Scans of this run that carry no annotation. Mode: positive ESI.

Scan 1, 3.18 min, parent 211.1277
70.0356 ... 463
72.0153 ... 138
83.0323 ... 89
86.0679 ... 161
92.9935 ... 108
98.0333 ... 698
104.9864 ... 93
110.0460 ... 145
112.0038 ... 119
114.0667 ... 387
127.0633 ... 93
138.1053 ... 855
148.9943 ... 90
154.0529 ... 999
155.1316 ... 136
183.1308 ... 288
209.1118 ... 86
211.1276 ... 694

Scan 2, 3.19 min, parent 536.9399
70.0361 ... 367
84.0530 ... 185
120.0567 ... 148
129.0793 ... 306
136.0537 ... 176
166.0658 ... 97
169.1142 ... 285
181.0791 ... 97
197.1120 ... 150
209.0759 ... 79
217.1178 ... 180
226.1405 ... 257
240.1195 ... 130
245.1148 ... 119
263.1258 ... 999
264.1290 ... 160
326.1592 ... 121
389.1780 ... 152

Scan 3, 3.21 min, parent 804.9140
70.0345 ... 115
84.0536 ... 118
115.0621 ... 69
129.0798 ... 141
155.0618 ... 98
166.0669 ... 128
171.0573 ... 145
189.0694 ... 95
209.0766 ... 70
240.1203 ... 102
263.1255 ... 999
264.1291 ... 136
371.1656 ... 72
389.1822 ... 65
622.0294 ... 121
674.3455 ... 68
714.3795 ... 99
804.9149 ... 406

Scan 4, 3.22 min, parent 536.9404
70.0357 ... 358
84.0534 ... 229
120.0573 ... 174
129.0794 ... 391
136.0535 ... 187
166.0655 ... 116
169.1146 ... 339
181.0790 ... 128
197.1095 ... 126
217.1184 ... 123
226.1399 ... 348
240.1211 ... 146
245.1145 ... 142
263.1258 ... 999
264.1289 ... 193
326.1630 ... 97
371.1653 ... 92
389.1801 ... 185

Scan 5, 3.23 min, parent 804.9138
70.0360 ... 292
115.0616 ... 156
120.0577 ... 204
127.0631 ... 141
129.0796 ... 228
155.0602 ... 254
166.0658 ... 125
171.0572 ... 169
189.0672 ... 137
226.1061 ... 91
226.1395 ... 153
227.0869 ... 105
263.1260 ... 999
264.1281 ... 231
300.1066 ... 122
389.1790 ... 161
622.0281 ... 191
804.9087 ... 482

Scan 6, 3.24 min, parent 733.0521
120.0572 ... 82
127.0646 ... 79
129.0782 ... 49
130.9784 ... 380
148.9913 ... 281
155.0580 ... 79
167.0039 ... 117
171.0581 ... 55
189.0707 ... 53
199.0908 ... 49
227.0867 ... 53
377.0092 ... 518
386.0128 ... 108
397.0195 ... 67
602.0171 ... 75
622.0271 ... 999
623.0329 ... 106
644.0115 ... 416

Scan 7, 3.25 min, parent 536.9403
70.0354 ... 249
84.0537 ... 191
120.0574 ... 161
129.0791 ... 383
136.0533 ... 152
169.1144 ... 323
171.0568 ... 89
181.0782 ... 105
197.1102 ... 161
209.0755 ... 117
217.1194 ... 117
226.1411 ... 284
240.1216 ... 92
245.1144 ... 141
263.1256 ... 999
264.1299 ... 158
389.1765 ... 146
511.2542 ... 89

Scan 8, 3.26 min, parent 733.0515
70.0369 ... 57
112.9664 ... 56
120.0581 ... 50
127.0630 ... 67
129.0793 ... 89
130.9788 ... 316
143.0979 ... 45
148.9922 ... 247
167.0036 ... 144
171.0579 ... 67
226.1388 ... 44
263.1258 ... 81
377.0087 ... 648
386.0140 ... 172
602.0205 ... 104
622.0278 ... 999
623.0319 ... 163
644.0089 ... 417

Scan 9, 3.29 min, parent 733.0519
70.0363 ... 59
86.0322 ... 59
129.0796 ... 67
130.9787 ... 385
143.0591 ... 57
148.9907 ... 291
155.0618 ... 65
167.0032 ... 204
171.0572 ... 91
189.0705 ... 53
263.1257 ... 67
377.0085 ... 470
386.0139 ... 173
397.0205 ... 67
602.0229 ... 110
622.0283 ... 999
623.0318 ... 122
644.0090 ... 320

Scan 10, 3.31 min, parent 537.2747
70.0358 ... 478
84.0533 ... 256
110.0477 ... 210
120.0572 ... 225
129.0795 ... 385
136.0535 ... 194
143.0966 ... 141
169.1143 ... 476
171.0562 ... 159
197.1118 ... 186
217.1173 ... 180
226.1395 ... 332
227.0882 ... 163
240.1209 ... 180
245.1153 ... 245
263.1246 ... 999
264.1305 ... 142
389.1742 ... 172

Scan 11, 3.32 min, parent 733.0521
86.0335 ... 80
86.0693 ... 70
115.0111 ... 66
120.0577 ... 111
129.0788 ... 88
130.9789 ... 342
143.0594 ... 76
148.9910 ... 332
167.0025 ... 195
171.0555 ... 67
189.0690 ... 80
377.0086 ... 465
386.0167 ... 114
602.0211 ... 127
622.0292 ... 999
623.0261 ... 164
644.0125 ... 353
645.0145 ... 80

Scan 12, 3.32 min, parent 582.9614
70.0367 ... 312
84.0541 ... 152
110.0463 ... 351
115.0630 ... 165
120.0570 ... 209
127.0614 ... 216
129.0796 ... 438
143.0580 ... 161
169.1133 ... 221
171.0575 ... 298
197.1088 ... 213
217.1157 ... 182
226.1409 ... 206
263.1258 ... 999
264.1283 ... 238
266.1443 ... 213
326.1642 ... 190
558.0177 ... 209

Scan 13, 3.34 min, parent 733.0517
120.0562 ... 46
129.0780 ... 45
130.9789 ... 391
143.0596 ... 46
148.9909 ... 308
150.9853 ... 39
155.0612 ... 89
167.0026 ... 145
171.0566 ... 55
189.0673 ... 41
263.1245 ... 65
377.0091 ... 478
386.0144 ... 94
602.0230 ... 110
622.0290 ... 999
623.0298 ... 96
644.0095 ... 339
645.0104 ... 43

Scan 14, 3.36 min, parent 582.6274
70.0363 ... 291
86.0704 ... 123
110.0468 ... 248
115.0623 ... 123
120.0571 ... 150
129.0792 ... 288
136.0530 ... 163
155.0610 ... 186
166.0663 ... 117
169.1132 ... 222
171.0559 ... 116
197.1112 ... 145
217.1205 ... 118
226.1375 ... 164
263.1263 ... 999
264.1302 ... 226
266.1497 ... 146
326.1612 ... 108

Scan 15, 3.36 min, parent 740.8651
70.0358 ... 97
86.0690 ... 253
120.0573 ... 127
129.0780 ... 258
143.0593 ... 177
155.0613 ... 262
171.0586 ... 184
199.0909 ... 95
217.1154 ... 171
226.1389 ... 139
233.0794 ... 182
245.1171 ... 195
263.1250 ... 999
264.1284 ... 204
268.1164 ... 102
610.8184 ... 96
622.0297 ... 289
714.3774 ... 110

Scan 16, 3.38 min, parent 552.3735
70.0356 ... 186
84.0524 ... 50
86.0692 ... 121
110.0468 ... 68
120.0574 ... 76
126.0312 ... 44
129.0796 ... 111
183.1308 ... 354
184.1335 ... 47
211.1277 ... 486
212.1315 ... 58
226.1407 ... 57
229.1396 ... 999
230.1433 ... 115
263.1267 ... 56
324.2173 ... 93
342.2315 ... 48
552.3731 ... 82

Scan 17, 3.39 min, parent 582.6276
70.0351 ... 192
110.0463 ... 238
115.0620 ... 106
120.0567 ... 183
127.0629 ... 94
129.0787 ... 240
136.0550 ... 129
169.1135 ... 228
171.0573 ... 91
197.1110 ... 99
217.1183 ... 131
226.1386 ... 259
248.1356 ... 117
263.1254 ... 999
264.1288 ... 150
326.1602 ... 129
342.2325 ... 89
526.2481 ... 110

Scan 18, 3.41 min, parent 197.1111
70.0359 ... 489
72.0516 ... 167
98.0332 ... 416
98.9495 ... 220
100.0504 ... 113
112.0020 ... 79
116.9609 ... 117
124.0881 ... 384
124.9937 ... 100
132.9360 ... 98
134.9728 ... 70
150.9478 ... 112
153.0454 ... 216
154.0529 ... 999
155.0089 ... 79
155.0552 ... 66
169.1142 ... 126
197.1112 ... 127

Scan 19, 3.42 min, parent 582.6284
70.0359 ... 238
84.0529 ... 105
110.0466 ... 285
115.0624 ... 104
120.0573 ... 176
129.0804 ... 211
155.0643 ... 85
169.1138 ... 286
171.0550 ... 112
183.1308 ... 103
197.1108 ... 157
217.1170 ... 117
226.1403 ... 282
248.1353 ... 85
263.1260 ... 999
264.1269 ... 148
326.1590 ... 97
558.0152 ... 91

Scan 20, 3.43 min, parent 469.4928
70.0354 ... 508
84.0178 ... 429
84.0534 ... 678
86.0697 ... 402
110.0464 ... 729
115.0617 ... 369
120.0563 ... 783
129.0783 ... 955
130.9790 ... 335
136.0532 ... 452
148.9920 ... 422
169.1138 ... 624
217.1164 ... 376
226.1394 ... 547
231.1105 ... 639
245.1173 ... 332
263.1270 ... 999
266.1464 ... 400

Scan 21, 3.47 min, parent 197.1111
70.0359 ... 561
72.0506 ... 106
72.9093 ... 107
98.0336 ... 473
98.9506 ... 238
100.0486 ... 101
110.0444 ... 181
112.0020 ... 87
124.0889 ... 412
124.9956 ... 110
132.9347 ... 101
134.9737 ... 103
141.1162 ... 176
150.9475 ... 197
153.0451 ... 130
154.0532 ... 999
169.1154 ... 195
197.1105 ... 289

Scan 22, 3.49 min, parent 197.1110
70.0356 ... 486
72.0518 ... 187
72.9081 ... 102
98.0336 ... 459
98.9492 ... 209
100.0495 ... 134
110.0433 ... 111
116.9610 ... 206
124.0888 ... 417
124.9957 ... 101
130.9790 ... 94
132.9363 ... 233
141.1156 ... 200
150.9491 ... 149
153.0456 ... 222
154.0529 ... 999
169.1143 ... 356
197.1105 ... 350

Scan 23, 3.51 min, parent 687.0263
70.0366 ... 332
86.0680 ... 215
120.0572 ... 271
129.0784 ... 305
143.0584 ... 260
171.0587 ... 252
183.1304 ... 465
211.1276 ... 783
217.1160 ... 289
231.1544 ... 450
245.1140 ... 443
263.1261 ... 225
324.2167 ... 544
342.1735 ... 347
441.2996 ... 999
442.3032 ... 193
455.2576 ... 261
685.4283 ... 874

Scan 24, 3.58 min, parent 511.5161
70.0360 ... 606
71.0387 ... 137
84.0522 ... 205
110.0466 ... 324
120.0566 ... 280
129.0799 ... 612
136.0536 ... 460
155.0622 ... 158
169.0798 ... 154
169.1144 ... 312
183.1307 ... 186
226.1385 ... 467
231.1077 ... 200
254.1364 ... 166
263.1255 ... 999
264.1298 ... 174
389.2144 ... 145
411.7165 ... 148

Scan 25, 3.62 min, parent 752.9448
70.0360 ... 98
86.0696 ... 72
120.0577 ... 145
127.0654 ... 113
129.0804 ... 77
143.0609 ... 62
155.0589 ... 82
171.0576 ... 95
189.0699 ... 80
195.0987 ... 59
197.1114 ... 62
212.0870 ... 52
226.1028 ... 54
227.0882 ... 60
263.1258 ... 402
360.1831 ... 999
361.1869 ... 301
751.4397 ... 52

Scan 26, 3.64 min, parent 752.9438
70.0353 ... 170
86.0328 ... 106
86.0685 ... 158
115.0647 ... 118
120.0572 ... 186
127.0631 ... 136
129.0795 ... 207
143.0599 ... 143
155.0603 ... 189
171.0567 ... 266
189.0688 ... 190
207.0973 ... 92
226.1408 ... 95
263.1257 ... 530
286.1254 ... 94
360.1841 ... 999
361.1847 ... 241
622.0215 ... 108

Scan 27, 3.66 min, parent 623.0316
269.9244 ... 55
287.9358 ... 45
289.9320 ... 76
329.9491 ... 44
331.9444 ... 122
351.9515 ... 92
393.9634 ... 241
395.9600 ... 45
413.9704 ... 146
415.9667 ... 136
455.9825 ... 201
457.9789 ... 62
475.9887 ... 213
477.9853 ... 360
540.0035 ... 999
541.0062 ... 84
558.0147 ... 315
623.0314 ... 794

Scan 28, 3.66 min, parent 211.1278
70.0359 ... 632
72.0143 ... 81
86.0697 ... 236
98.0340 ... 591
110.0461 ... 75
114.0674 ... 321
122.9994 ... 71
127.0634 ... 79
130.9794 ... 85
137.0491 ... 106
138.1061 ... 595
148.9932 ... 59
153.0446 ... 200
154.0534 ... 999
155.1338 ... 195
166.1032 ... 139
183.1287 ... 368
211.1275 ... 543

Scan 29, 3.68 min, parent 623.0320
269.9251 ... 48
287.9361 ... 48
289.9319 ... 90
329.9491 ... 48
331.9446 ... 148
351.9519 ... 93
393.9633 ... 234
395.9600 ... 50
413.9702 ... 166
415.9668 ... 137
455.9825 ... 216
457.9788 ... 66
475.9894 ... 252
477.9848 ... 403
540.0037 ... 999
541.0063 ... 91
558.0148 ... 336
623.0315 ... 787

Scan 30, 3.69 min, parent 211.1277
70.0359 ... 995
72.0149 ... 131
86.0689 ... 197
92.9933 ... 84
98.0335 ... 632
110.0360 ... 137
114.0303 ... 66
114.0665 ... 460
127.0630 ... 148
130.9800 ... 136
138.1058 ... 759
153.0437 ... 154
154.0526 ... 999
155.1348 ... 141
166.1025 ... 115
183.1307 ... 335
194.1032 ... 93
211.1279 ... 777

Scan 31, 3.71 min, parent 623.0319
289.9315 ... 79
290.9164 ... 51
291.9262 ... 51
331.9446 ... 140
351.9514 ... 87
353.9474 ... 52
393.9637 ... 236
395.9594 ... 51
413.9703 ... 143
415.9669 ... 131
455.9822 ... 208
457.9789 ... 63
475.9893 ... 240
477.9857 ... 397
540.0038 ... 999
541.0058 ... 82
558.0153 ... 338
623.0316 ... 847

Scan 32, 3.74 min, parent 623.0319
269.9245 ... 54
289.9314 ... 75
291.9270 ... 48
329.9486 ... 50
331.9438 ... 143
351.9522 ... 89
353.9478 ... 48
393.9640 ... 252
413.9708 ... 158
415.9669 ... 138
455.9831 ... 218
457.9795 ... 69
475.9895 ... 231
477.9853 ... 403
540.0037 ... 999
541.0061 ... 93
558.0146 ... 338
623.0313 ... 845

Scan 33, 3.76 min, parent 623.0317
125.9685 ... 48
287.9365 ... 52
289.9312 ... 82
311.9370 ... 47
331.9449 ... 126
333.9406 ... 47
351.9515 ... 83
393.9637 ... 248
413.9705 ... 162
415.9661 ... 144
455.9828 ... 221
457.9794 ... 66
475.9899 ... 237
477.9857 ... 396
540.0035 ... 999
541.0070 ... 90
558.0147 ... 327
623.0312 ... 862

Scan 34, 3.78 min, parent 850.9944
70.0353 ... 245
86.0689 ... 262
169.1152 ... 549
171.0581 ... 180
183.1306 ... 385
211.1275 ... 315
231.1559 ... 611
324.2173 ... 254
338.1274 ... 592
409.2040 ... 426
437.1994 ... 999
438.1962 ... 232
441.3011 ... 429
550.2858 ... 372
607.3116 ... 179
630.8447 ... 155
644.0115 ... 328
711.3900 ... 153

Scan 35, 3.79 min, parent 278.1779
91.0275 ... 410
105.0446 ... 488
115.0297 ... 121
117.0458 ... 603
129.0466 ... 195
155.0650 ... 374
178.0590 ... 292
179.0668 ... 366
191.0678 ... 999
192.0728 ... 255
193.0830 ... 170
203.0685 ... 299
204.0757 ... 337
205.0842 ... 542
217.0852 ... 121
218.0929 ... 671
233.1175 ... 728
278.1775 ... 375

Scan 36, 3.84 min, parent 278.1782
91.0275 ... 481
105.0446 ... 556
115.0299 ... 140
117.0458 ... 665
129.0469 ... 230
155.0649 ... 389
178.0590 ... 306
179.0664 ... 367
191.0677 ... 999
192.0735 ... 255
193.0829 ... 161
203.0685 ... 345
204.0761 ... 352
205.0841 ... 515
217.0851 ... 136
218.0931 ... 654
233.1175 ... 619
278.1778 ... 239

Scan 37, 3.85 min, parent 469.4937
70.0359 ... 392
84.0539 ... 400
102.0300 ... 306
110.0461 ... 615
120.0569 ... 424
129.0793 ... 964
130.9787 ... 242
136.0537 ... 646
148.9905 ... 206
166.0674 ... 261
169.1144 ... 425
217.1166 ... 259
226.1401 ... 611
231.1099 ... 555
245.1162 ... 252
254.1369 ... 250
263.1257 ... 999
266.1477 ... 362

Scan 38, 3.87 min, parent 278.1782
91.0273 ... 545
105.0446 ... 618
115.0298 ... 145
117.0457 ... 689
129.0468 ... 254
155.0648 ... 449
178.0591 ... 342
179.0665 ... 399
191.0676 ... 999
192.0738 ... 234
193.0838 ... 156
203.0682 ... 351
204.0761 ... 342
205.0838 ... 583
217.0851 ... 164
218.0931 ... 744
233.1175 ... 709
278.1772 ... 292

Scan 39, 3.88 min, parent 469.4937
70.0358 ... 699
84.0538 ... 614
102.0294 ... 258
110.0463 ... 570
115.0637 ... 245
120.0562 ... 450
129.0787 ... 698
130.9789 ... 298
136.0536 ... 557
169.1154 ... 367
217.1174 ... 562
226.1398 ... 690
231.1099 ... 425
254.1342 ... 258
263.1259 ... 999
264.1291 ... 253
266.1487 ... 397
389.2114 ... 288

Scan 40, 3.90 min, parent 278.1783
91.0278 ... 416
105.0445 ... 502
115.0309 ... 183
117.0462 ... 529
129.0468 ... 216
155.0652 ... 332
178.0586 ... 274
179.0660 ... 393
191.0678 ... 999
192.0730 ... 190
193.0824 ... 154
203.0689 ... 336
204.0755 ... 333
205.0840 ... 480
218.0927 ... 628
219.0976 ... 117
233.1174 ... 535
278.1779 ... 221

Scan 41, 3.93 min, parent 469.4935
70.0356 ... 800
84.0171 ... 266
84.0528 ... 463
102.0291 ... 396
110.0468 ... 677
120.0579 ... 659
129.0800 ... 847
136.0538 ... 750
148.9907 ... 304
166.0644 ... 287
169.1135 ... 477
217.1174 ... 476
226.1393 ... 663
231.1083 ... 536
254.1359 ... 297
263.1257 ... 999
266.1494 ... 491
389.2117 ... 285

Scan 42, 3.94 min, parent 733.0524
70.0363 ... 82
115.0126 ... 73
120.0570 ... 88
127.0638 ... 65
129.0805 ... 95
130.9793 ... 466
143.0951 ... 81
148.9902 ... 279
167.0024 ... 105
263.1267 ... 78
377.0081 ... 495
386.0156 ... 119
397.0197 ... 80
602.0264 ... 106
622.0286 ... 999
623.0342 ... 172
644.0094 ... 601
645.0168 ... 91

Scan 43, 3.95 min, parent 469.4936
70.0355 ... 693
84.0527 ... 539
110.0464 ... 305
115.0631 ... 219
120.0572 ... 408
129.0794 ... 999
130.9794 ... 238
136.0529 ... 506
148.9924 ... 196
166.0675 ... 206
169.1144 ... 419
181.0792 ... 173
217.1189 ... 233
226.1382 ... 558
231.1087 ... 291
254.1360 ... 222
263.1285 ... 550
266.1466 ... 410

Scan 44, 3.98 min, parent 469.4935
70.0357 ... 569
84.0532 ... 465
102.0300 ... 171
110.0464 ... 539
115.0616 ... 194
120.0574 ... 550
129.0797 ... 570
130.9786 ... 350
136.0544 ... 541
148.9901 ... 249
166.0673 ... 248
169.1126 ... 341
217.1172 ... 317
226.1393 ... 608
231.1078 ... 469
263.1254 ... 999
266.1474 ... 291
389.2108 ... 236

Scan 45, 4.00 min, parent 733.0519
86.0686 ... 78
115.0120 ... 73
127.0640 ... 65
129.0797 ... 90
130.9786 ... 530
148.9907 ... 382
150.9860 ... 86
155.0629 ... 65
167.0011 ... 180
171.0566 ... 105
376.7046 ... 75
377.0103 ... 620
386.0165 ... 121
602.0206 ... 114
622.0291 ... 999
623.0352 ... 156
644.0110 ... 585
645.0177 ... 107

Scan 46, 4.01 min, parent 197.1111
70.0360 ... 328
72.0506 ... 58
72.9082 ... 56
98.0333 ... 506
98.9485 ... 231
110.0463 ... 114
112.0023 ... 105
124.0887 ... 469
124.9958 ... 97
132.9356 ... 74
141.1180 ... 164
150.9474 ... 158
153.0450 ... 178
154.0533 ... 999
155.0595 ... 130
169.1127 ... 223
180.0819 ... 53
197.1115 ... 150

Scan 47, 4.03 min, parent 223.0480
73.0181 ... 64
91.0304 ... 29
132.9911 ... 37
151.0031 ... 88
169.0151 ... 134
189.0042 ... 32
190.9833 ... 657
191.9841 ... 81
192.9809 ... 49
194.9782 ... 36
196.9583 ... 79
198.9747 ... 25
207.0156 ... 641
208.0158 ... 60
208.9951 ... 999
209.9951 ... 130
210.9927 ... 108
214.9692 ... 45

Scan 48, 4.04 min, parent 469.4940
70.0357 ... 418
84.0163 ... 212
84.0532 ... 439
110.0460 ... 390
115.0623 ... 196
120.0575 ... 415
129.0798 ... 532
136.0523 ... 554
148.9923 ... 257
169.1145 ... 359
217.1181 ... 312
226.1383 ... 578
231.1096 ... 454
245.1139 ... 183
254.1361 ... 291
263.1254 ... 999
266.1468 ... 362
389.2129 ... 198

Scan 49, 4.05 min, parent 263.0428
98.9490 ... 66
110.0463 ... 274
130.9792 ... 230
148.9901 ... 361
154.0529 ... 59
162.0873 ... 61
190.9826 ... 81
207.0159 ... 130
208.9934 ... 62
223.0440 ... 72
225.0276 ... 999
226.0291 ... 398
227.0112 ... 161
228.0055 ... 54
228.0270 ... 58

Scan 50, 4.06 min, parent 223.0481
73.0185 ... 57
118.9753 ... 28
132.9911 ... 34
151.0032 ... 79
162.9513 ... 30
169.0159 ... 122
189.0040 ... 39
190.9836 ... 644
191.9840 ... 66
192.9815 ... 59
196.9581 ... 62
198.9730 ... 31
207.0158 ... 527
208.0171 ... 65
208.9953 ... 999
209.9952 ... 110
210.9940 ... 91
214.9702 ... 57

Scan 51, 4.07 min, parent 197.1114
70.0357 ... 487
72.0517 ... 161
72.9073 ... 74
98.0348 ... 407
98.9490 ... 202
110.0463 ... 111
116.9609 ... 97
124.0900 ... 464
124.9952 ... 85
125.0911 ... 75
132.9368 ... 127
136.9956 ... 93
141.1182 ... 116
150.9470 ... 92
153.0463 ... 133
154.0528 ... 999
169.1149 ... 155
197.1102 ... 259

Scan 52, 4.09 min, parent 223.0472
73.0175 ... 48
91.0294 ... 41
130.9791 ... 48
136.9865 ... 40
148.9898 ... 74
151.0030 ... 56
169.0163 ... 94
190.9830 ... 682
191.9840 ... 57
192.9803 ... 79
196.9551 ... 65
198.9725 ... 50
207.0157 ... 511
208.0156 ... 51
208.9956 ... 999
209.9966 ... 115
210.9928 ... 101
214.9693 ... 37

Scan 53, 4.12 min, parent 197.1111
70.0359 ... 489
72.0520 ... 200
98.0333 ... 384
98.9487 ... 186
100.0508 ... 318
112.0023 ... 58
116.9615 ... 64
124.0889 ... 372
127.0656 ... 62
132.9347 ... 87
134.9741 ... 64
141.1171 ... 104
142.9301 ... 63
150.9496 ... 155
153.0436 ... 178
154.0528 ... 999
169.1120 ... 255
197.1094 ... 367

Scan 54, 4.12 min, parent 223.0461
73.0186 ... 51
91.0302 ... 61
112.9659 ... 39
130.9766 ... 65
148.9902 ... 55
151.0025 ... 43
169.0173 ... 117
190.9836 ... 623
191.9836 ... 129
192.9794 ... 45
195.0834 ... 65
196.9579 ... 79
207.0154 ... 711
208.0193 ... 76
208.9957 ... 999
209.9967 ... 124
210.9905 ... 53
214.9719 ... 46

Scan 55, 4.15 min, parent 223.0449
98.9507 ... 125
130.9798 ... 144
148.9931 ... 53
151.0013 ... 61
167.0019 ... 67
169.0153 ... 173
190.9827 ... 661
191.9836 ... 109
192.9830 ... 62
196.9551 ... 77
207.0164 ... 951
208.0138 ... 127
208.9966 ... 999
209.9971 ... 111
210.9931 ... 122
214.9718 ... 48

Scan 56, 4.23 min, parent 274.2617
70.0357 ... 72
79.0254 ... 18
88.0483 ... 76
91.0279 ... 31
102.0677 ... 35
106.0609 ... 111
112.9673 ... 23
117.0475 ... 21
130.9782 ... 36
178.0611 ... 21
191.0660 ... 31
205.0851 ... 24
218.0944 ... 21
230.2310 ... 32
256.2510 ... 174
257.2511 ... 43
274.2620 ... 999

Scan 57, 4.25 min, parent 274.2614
70.0353 ... 107
88.0484 ... 83
102.0672 ... 34
106.0611 ... 89
117.0468 ... 21
129.0465 ... 25
148.9908 ... 26
155.0654 ... 36
178.0635 ... 22
179.0660 ... 21
191.0669 ... 52
203.0703 ... 34
204.0809 ... 22
205.0858 ... 27
230.2369 ... 45
256.2505 ... 224
257.2545 ... 33
274.2621 ... 999

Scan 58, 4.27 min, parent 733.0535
115.0107 ... 65
115.0622 ... 69
130.9796 ... 430
148.9902 ... 294
150.9865 ... 161
155.0594 ... 68
167.0025 ... 70
168.9998 ... 85
171.0547 ... 93
263.1251 ... 74
377.0086 ... 538
386.0165 ... 105
602.0218 ... 104
622.0296 ... 879
623.0337 ... 91
644.0092 ... 999
645.0128 ... 115
697.9928 ... 60

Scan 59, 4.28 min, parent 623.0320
269.9244 ... 53
289.9321 ... 83
290.9157 ... 52
331.9445 ... 130
351.9521 ... 87
353.9477 ... 47
373.9553 ... 46
393.9640 ... 247
413.9707 ... 154
415.9663 ... 145
455.9823 ... 212
457.9790 ... 72
475.9901 ... 241
477.9850 ... 372
540.0041 ... 999
541.0060 ... 76
558.0151 ... 336
623.0313 ... 858

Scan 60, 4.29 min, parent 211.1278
70.0361 ... 732
72.0159 ... 68
86.0691 ... 384
98.0347 ... 485
112.0017 ... 81
114.0670 ... 318
127.0642 ... 108
132.9855 ... 67
138.1054 ... 878
148.9917 ... 81
153.0438 ... 167
154.0519 ... 999
155.0569 ... 75
155.1341 ... 240
166.1027 ... 123
183.1311 ... 217
194.1032 ... 89
211.1289 ... 696

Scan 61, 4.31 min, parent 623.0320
269.9235 ... 51
287.9359 ... 45
289.9320 ... 86
290.9156 ... 45
331.9443 ... 134
351.9518 ... 93
393.9640 ... 239
395.9608 ... 45
413.9708 ... 167
415.9662 ... 129
455.9827 ... 210
457.9803 ... 63
475.9895 ... 237
477.9854 ... 394
540.0040 ... 999
541.0060 ... 92
558.0152 ... 336
623.0312 ... 750

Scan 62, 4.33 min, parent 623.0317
269.9251 ... 49
289.9309 ... 69
290.9156 ... 48
331.9443 ... 149
351.9521 ... 115
353.9474 ... 55
373.9576 ... 46
393.9641 ... 261
413.9705 ... 166
415.9667 ... 145
455.9830 ... 236
457.9789 ... 73
475.9898 ... 253
477.9855 ... 417
540.0042 ... 999
541.0057 ... 97
558.0151 ... 328
623.0312 ... 812

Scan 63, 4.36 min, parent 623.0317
289.9314 ... 78
329.9495 ... 50
331.9450 ... 134
333.9406 ... 50
351.9518 ... 105
353.9471 ... 49
393.9638 ... 239
395.9591 ... 49
413.9707 ... 179
415.9664 ... 145
455.9837 ... 208
457.9798 ... 73
475.9898 ... 235
477.9853 ... 380
540.0040 ... 999
541.0068 ... 93
558.0153 ... 334
623.0315 ... 858

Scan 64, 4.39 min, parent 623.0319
269.9250 ... 56
289.9318 ... 77
290.9153 ... 48
331.9435 ... 143
351.9512 ... 114
353.9473 ... 51
373.9561 ... 53
393.9633 ... 258
413.9710 ... 164
415.9661 ... 155
455.9828 ... 223
457.9787 ... 76
475.9893 ... 246
477.9852 ... 410
540.0040 ... 999
541.0057 ... 96
558.0146 ... 356
623.0317 ... 816

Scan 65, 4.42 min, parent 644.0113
86.0685 ... 65
110.0468 ... 118
120.0570 ... 93
127.0629 ... 70
129.0810 ... 57
130.9789 ... 81
169.0781 ... 53
171.0584 ... 80
226.1409 ... 81
255.1381 ... 44
263.1278 ... 56
336.1112 ... 999
568.2261 ... 42
644.0167 ... 101

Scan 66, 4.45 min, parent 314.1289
184.0943 ... 63
185.0984 ... 15
212.0904 ... 133
213.0928 ... 21
240.0853 ... 13
256.2489 ... 15
268.0839 ... 999
269.0869 ... 134
270.0917 ... 18
286.0947 ... 70

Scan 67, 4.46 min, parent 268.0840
112.9668 ... 29
130.9781 ... 63
148.9885 ... 69
156.0623 ... 34
167.0020 ... 89
184.0950 ... 882
185.0960 ... 87
196.0938 ... 29
212.0903 ... 616
213.0925 ... 53
240.0882 ... 31
268.0846 ... 999

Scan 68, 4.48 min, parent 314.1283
184.0939 ... 80
185.0975 ... 11
212.0910 ... 135
213.0962 ... 21
240.0856 ... 13
256.2491 ... 30
268.0837 ... 999
269.0875 ... 172
270.0922 ... 18
286.0963 ... 66

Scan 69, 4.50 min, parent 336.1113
110.0461 ... 25
112.9658 ... 32
130.9784 ... 63
148.9894 ... 26
167.0052 ... 32
188.9888 ... 25
308.0753 ... 70
336.1115 ... 999

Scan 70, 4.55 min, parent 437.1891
70.0352 ... 38
110.0458 ... 50
120.0564 ... 52
129.0789 ... 102
130.9779 ... 38
136.0544 ... 36
148.9919 ... 47
167.0041 ... 33
183.1296 ... 37
221.1292 ... 36
229.1374 ... 46
231.1089 ... 38
274.1393 ... 50
303.1066 ... 60
437.1880 ... 999

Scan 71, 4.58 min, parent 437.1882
70.0373 ... 48
110.0476 ... 75
120.0596 ... 47
121.0596 ... 36
129.0787 ... 34
130.9809 ... 131
167.0054 ... 50
209.0186 ... 49
211.1279 ... 63
226.1391 ... 42
231.1084 ... 46
246.9639 ... 103
437.1880 ... 999

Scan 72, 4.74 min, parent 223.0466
73.0174 ... 61
91.0309 ... 31
132.9917 ... 38
151.0024 ... 70
167.0368 ... 34
169.0160 ... 97
189.0055 ... 34
190.9836 ... 661
191.9828 ... 117
192.9819 ... 54
194.9798 ... 33
196.9579 ... 46
207.0153 ... 602
208.0152 ... 69
208.9947 ... 999
209.9953 ... 75
210.9919 ... 61
214.9671 ... 68

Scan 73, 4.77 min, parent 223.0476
73.0175 ... 82
91.0312 ... 29
132.9907 ... 42
151.0020 ... 71
169.0159 ... 123
170.9942 ... 31
189.0043 ... 37
190.9830 ... 628
191.9836 ... 67
192.9802 ... 54
194.9792 ... 41
196.9580 ... 78
207.0159 ... 593
208.0167 ... 63
208.9952 ... 999
209.9960 ... 112
210.9924 ... 94
214.9685 ... 47

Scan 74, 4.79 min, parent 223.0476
73.0176 ... 45
91.0315 ... 26
132.9911 ... 30
151.0027 ... 86
169.0159 ... 157
178.9453 ... 32
180.9612 ... 31
190.9834 ... 542
191.9843 ... 75
192.9821 ... 39
196.9578 ... 80
198.9410 ... 30
207.0158 ... 483
208.0172 ... 44
208.9955 ... 999
209.9958 ... 100
210.9935 ... 90
214.9703 ... 53

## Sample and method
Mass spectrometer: impact HD
Run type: pooled QC
Study: Human Skin Microbiome Isolates
Keywords: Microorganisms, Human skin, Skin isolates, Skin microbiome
